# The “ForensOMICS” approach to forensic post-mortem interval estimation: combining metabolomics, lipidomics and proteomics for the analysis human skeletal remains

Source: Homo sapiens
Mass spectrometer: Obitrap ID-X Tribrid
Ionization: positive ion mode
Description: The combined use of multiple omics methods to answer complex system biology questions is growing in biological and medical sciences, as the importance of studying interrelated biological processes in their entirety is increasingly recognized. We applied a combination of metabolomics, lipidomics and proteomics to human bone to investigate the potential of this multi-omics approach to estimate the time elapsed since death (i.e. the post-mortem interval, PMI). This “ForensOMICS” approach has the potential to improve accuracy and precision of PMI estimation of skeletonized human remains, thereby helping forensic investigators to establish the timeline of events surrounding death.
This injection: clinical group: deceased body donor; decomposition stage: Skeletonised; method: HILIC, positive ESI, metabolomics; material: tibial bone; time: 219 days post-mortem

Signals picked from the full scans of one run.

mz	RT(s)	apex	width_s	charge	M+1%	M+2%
250.9994	190	3.9e4	16	-	-	-
133.0756	192	5.0e4	3	-	-	-
129.1463	192	3.8e4	2	-	-	-
264.1586	193	7.1e4	4	-	-	-
540.3289	193	4.0e4	10	-	-	-
167.1174	193	3.0e5	4	-	-	-
348.2891	193	1.1e5	4	-	-	-
328.1857	193	7.7e4	6	-	-	-
132.1015	193	6.0e4	3	-	-	-
316.2837	193	5.0e4	9	-	-	-
127.0498	193	4.3e4	8	-	-	-
341.1801	194	1.9e5	6	-	-	-
270.2168	194	1.2e5	5	-	-	-
260.1175	194	8.3e4	4	-	-	-
176.1177	194	4.3e4	11	-	-	-
227.2111	194	1.2e5	5	-	-	-
213.1591	194	1.1e5	6	-	-	-
187.1071	194	5.9e4	8	-	-	-
229.1540	194	4.7e4	5	-	-	-
328.1495	194	3.9e4	6	-	-	-
164.1177	195	1.5e5	5	-	-	-
148.1116	195	5.2e4	4	-	-	-
140.1178	195	4.2e4	6	-	-	-
200.1064	196	2.0e5	4	-	-	-
185.1067	196	1.9e5	3	-	-	-
267.0579	196	1.4e5	5	1	14	-
123.0913	196	1.3e5	6	-	-	-
146.1171	196	1.2e5	3	-	-	-
201.1017	196	7.6e4	4	-	-	-
213.0863	196	6.8e4	6	-	-	-
178.0970	196	6.8e4	5	-	-	-
122.0960	196	5.8e4	15	-	-	-
245.1277	196	5.4e4	4	-	-	-
309.1547	196	4.1e4	3	-	-	-
538.1768	196	3.7e4	4	-	-	-
169.0755	196	7.7e4	5	-	-	-
145.1331	196	4.4e4	3	-	-	-
259.1433	197	5.8e4	4	-	-	-
128.1178	197	4.1e4	5	-	-	-
498.2545	197	3.8e4	4	-	-	-
230.1743	197	2.6e5	7	-	-	-
137.1069	197	2.1e5	8	-	-	-
418.1442	197	1.3e5	5	-	-	-
397.2804	197	1.0e5	5	-	-	-
170.0959	197	8.7e4	4	-	-	-
139.0497	197	8.6e4	3	-	-	-
149.0228	197	6.5e4	32	-	-	-
195.0759	197	6.2e4	5	-	-	-
618.1985	197	5.7e4	6	-	-	-
249.1590	197	4.1e4	6	-	-	-
180.0108	198	2.2e5	4	-	-	-
169.0966	198	1.9e5	5	-	-	-
214.1180	198	1.6e5	5	-	-	-
247.1433	198	1.2e5	5	-	-	-
217.1328	198	7.6e4	6	-	-	-
191.1173	198	6.6e4	7	-	-	-
191.0919	198	6.4e4	7	-	-	-
262.0888	198	6.2e4	4	-	-	-
196.1075	198	4.9e4	6	-	-	-
562.3416	198	4.9e4	11	-	-	-
295.1429	198	3.8e4	3	-	-	-
184.1438	198	3.8e4	3	-	-	-
434.3621	198	3.7e4	6	-	-	-
157.0967	199	6.7e4	3	-	-	-
115.0862	199	6.1e4	3	-	-	-
240.2314	199	4.9e4	6	-	-	-
236.0999	199	9.3e4	3	-	-	-
226.1179	199	6.8e4	3	-	-	-
166.0857	199	5.0e4	6	-	-	-
538.3439	199	4.1e4	20	-	-	-
259.1756	199	3.7e4	3	-	-	-
190.0968	200	3.0e5	5	1	12	-
276.1069	200	2.0e5	6	-	-	-
593.0866	200	9.6e4	7	-	-	-
127.0861	200	9.1e4	6	-	-	-
181.1077	200	8.3e4	5	-	-	-
606.3678	200	6.4e4	2	-	-	-
256.1283	200	5.4e4	5	-	-	-
170.1534	200	4.7e4	9	-	-	-
624.9557	200	4.5e4	3	-	-	-
136.0864	200	4.1e4	6	-	-	-
386.2382	200	4.0e4	5	-	-	-
242.1128	200	3.9e4	2	-	-	-
231.1776	200	3.8e4	6	-	-	-
156.1126	200	1.6e5	5	-	-	-
342.2116	200	1.4e5	4	-	-	-
584.3548	200	5.1e4	6	-	-	-
626.0615	200	5.1e4	9	-	-	-
797.9967	200	4.2e4	9	-	-	-
950.7229	200	4.0e4	9	-	-	-
319.1354	201	1.6e5	3	-	-	-
206.0917	201	1.5e5	6	-	-	-
328.2657	201	4.3e4	29	-	-	-
270.1538	201	1.1e5	5	-	-	-
158.0806	201	1.1e5	7	-	-	-
394.3519	201	9.9e4	7	-	-	-
508.3242	201	9.5e4	8	-	-	-
135.0912	201	9.1e4	5	-	-	-
271.0892	201	9.0e4	4	-	-	-
219.1121	201	8.4e4	4	-	-	-
182.0806	201	8.0e4	5	-	-	-
207.1221	201	7.8e4	4	-	-	-
321.1647	201	7.7e4	3	-	-	-
235.1169	201	7.3e4	6	-	-	-
650.3940	201	6.0e4	2	-	-	-
242.1491	201	5.6e4	5	-	-	-
628.3816	201	5.5e4	4	-	-	-
144.1014	201	5.5e4	5	-	-	-
180.0874	201	4.7e4	2	-	-	-
327.1651	201	4.3e4	4	-	-	-
380.3367	201	4.1e4	18	-	-	-
543.3382	201	4.0e4	6	2	101	-
305.3022	201	3.9e4	16	-	-	-
350.3258	201	3.9e4	14	-	-	-
375.3464	201	3.8e4	7	-	-	-
135.0548	202	5.5e4	6	-	-	-
255.1483	202	5.2e4	5	-	-	-
455.2604	202	4.7e4	5	-	-	-
220.1325	203	5.8e4	5	-	-	-
611.3864	203	5.7e4	5	-	-	-
209.1013	203	1.8e5	6	-	-	-
254.1590	203	1.6e5	4	-	-	-
231.1696	203	9.2e4	6	-	-	-
397.2077	203	6.9e4	4	-	-	-
165.1129	203	6.4e4	4	-	-	-
159.0911	203	5.2e4	8	-	-	-
672.4082	203	4.0e4	15	-	-	-
154.0970	203	3.7e4	9	-	-	-
163.0960	204	5.4e4	5	-	-	-
280.0958	204	4.8e4	31	-	-	-
138.0545	204	4.5e4	5	-	-	-
284.2078	204	3.9e4	4	-	-	-
355.1607	204	4.0e4	4	-	-	-
185.0914	205	7.7e4	6	-	-	-
166.1221	205	3.7e4	8	-	-	-
625.7270	206	5.1e4	12	-	-	-
453.7844	206	3.7e4	17	-	-	-
186.0907	207	2.2e5	4	-	-	-
553.7232	207	1.2e5	10	-	-	-
228.1334	207	1.2e5	5	-	-	-
140.1177	207	9.7e4	5	-	-	-
114.1272	207	8.8e4	6	-	-	-
178.1219	207	8.3e4	9	-	-	-
666.4677	207	7.7e4	5	-	-	-
713.0079	207	6.8e4	7	-	-	-
757.0334	207	5.1e4	11	-	-	-
523.6682	207	4.7e4	4	-	-	-
492.8153	207	4.7e4	12	-	-	-
174.1020	207	4.5e4	8	-	-	-
528.9061	207	4.4e4	3	-	-	-
484.3791	207	4.4e4	15	-	-	-
129.1018	207	4.1e4	12	-	-	-
492.3760	207	4.0e4	13	-	-	-
602.9427	207	3.7e4	16	-	-	-
150.1020	207	7.7e4	14	-	-	-
775.9842	207	6.3e4	5	-	-	-
716.4349	207	5.7e4	13	-	-	-
820.0108	207	5.6e4	3	-	-	-
272.1596	207	5.4e4	5	-	-	-
946.1503	207	4.7e4	14	-	-	-
238.1176	207	4.3e4	6	-	-	-
223.1433	207	4.2e4	8	-	-	-
439.3817	207	4.1e4	8	-	-	-
173.4626	208	9.8e4	3	-	-	-
114.0545	208	3.7e4	6	-	-	-
270.1075	208	8.9e4	12	-	-	-
383.2648	208	7.9e4	5	-	-	-
210.0841	208	6.5e4	4	-	-	-
227.1745	209	2.6e5	5	2	31	-
173.4594	209	2.4e5	4	-	-	-
168.1125	209	2.1e5	5	-	-	-
528.4045	209	2.0e5	3	-	-	-
470.3684	209	1.5e5	5	1	26	-
230.1742	209	1.2e5	4	-	-	-
124.0752	209	1.2e5	6	-	-	-
389.2570	209	1.2e5	11	-	-	-
138.1020	209	1.2e5	6	-	-	-
554.3916	209	1.0e5	4	-	-	-
636.4444	209	9.3e4	5	-	-	-
136.0863	209	8.4e4	5	-	-	-
735.0207	209	7.7e4	6	-	-	-
102.0545	209	7.7e4	4	-	-	-
213.1226	209	7.1e4	10	-	-	-
637.1121	209	7.0e4	10	-	-	-
797.4957	209	6.7e4	12	-	-	-
945.6498	209	5.3e4	13	-	-	-
121.0391	209	5.0e4	10	-	-	-
553.4851	209	5.0e4	7	-	-	-
862.6710	209	4.7e4	6	-	-	-
402.2329	209	4.6e4	6	-	-	-
386.2379	209	4.5e4	5	-	-	-
122.0959	209	4.4e4	9	-	-	-
910.1224	209	4.3e4	9	-	-	-
597.5115	209	4.1e4	21	-	-	-
467.8020	209	4.0e4	8	-	-	-
114.1020	210	9.2e4	4	-	-	-
227.1018	210	8.7e4	6	-	-	-
302.1336	210	2.0e5	5	-	-	-
116.1064	210	1.7e5	8	-	-	-
392.1965	210	9.8e4	5	-	-	-
